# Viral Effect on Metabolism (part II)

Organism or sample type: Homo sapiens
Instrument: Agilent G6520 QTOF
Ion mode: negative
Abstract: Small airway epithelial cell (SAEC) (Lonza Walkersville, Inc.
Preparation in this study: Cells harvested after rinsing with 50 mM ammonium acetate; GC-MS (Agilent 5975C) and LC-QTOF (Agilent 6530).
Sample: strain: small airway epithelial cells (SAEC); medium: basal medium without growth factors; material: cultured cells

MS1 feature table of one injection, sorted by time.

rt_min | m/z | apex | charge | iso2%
18.16 | 263.037 | 1.5e3 | - | -
18.16 | 255.025 | 1.4e3 | - | -
18.16 | 275.108 | 1.3e3 | - | -
18.16 | 565.326 | 1.1e3 | - | -
18.18 | 408.280 | 3.7e3 | - | -
18.19 | 85.030 | 1.4e3 | - | -
18.19 | 417.270 | 1.1e3 | - | -
18.21 | 473.283 | 3.1e3 | - | -
18.21 | 364.237 | 1.8e3 | - | -
18.21 | 205.054 | 1.2e3 | - | -
18.21 | 460.307 | 1.1e3 | - | -
18.23 | 423.277 | 1.6e3 | - | -
18.24 | 463.291 | 1.8e3 | - | -
18.24 | 375.179 | 1.2e3 | - | -
18.24 | 404.230 | 1.1e3 | - | -
18.24 | 445.284 | 1.1e3 | - | -
18.26 | 461.287 | 1.8e3 | - | -
18.26 | 176.930 | 1.2e3 | - | -
18.29 | 249.021 | 2.8e3 | - | -
18.29 | 325.022 | 1.2e3 | - | -
18.29 | 180.994 | 1.1e3 | - | -
18.31 | 365.234 | 1.8e3 | - | -
18.31 | 448.272 | 1.4e3 | - | -
18.31 | 474.281 | 1.1e3 | - | -
18.33 | 419.273 | 1.2e3 | - | -
18.33 | 439.965 | 1.2e3 | - | -
18.34 | 423.992 | 2.6e3 | - | -
18.34 | 489.278 | 1.9e3 | - | -
18.36 | 463.284 | 1.8e3 | - | -
18.36 | 403.011 | 1.7e3 | 1 | -
18.36 | 297.202 | 1.6e3 | - | -
18.36 | 168.989 | 1.5e3 | - | -
18.38 | 202.054 | 1.4e3 | - | -
18.39 | 271.079 | 1.1e3 | - | -
18.41 | 449.289 | 3.5e3 | - | -
18.41 | 247.052 | 3.3e3 | - | -
18.43 | 499.276 | 1.1e3 | - | -
18.46 | 583.346 | 1.4e3 | - | -
18.46 | 359.201 | 1.3e3 | - | -
18.46 | 477.329 | 1.3e3 | - | -
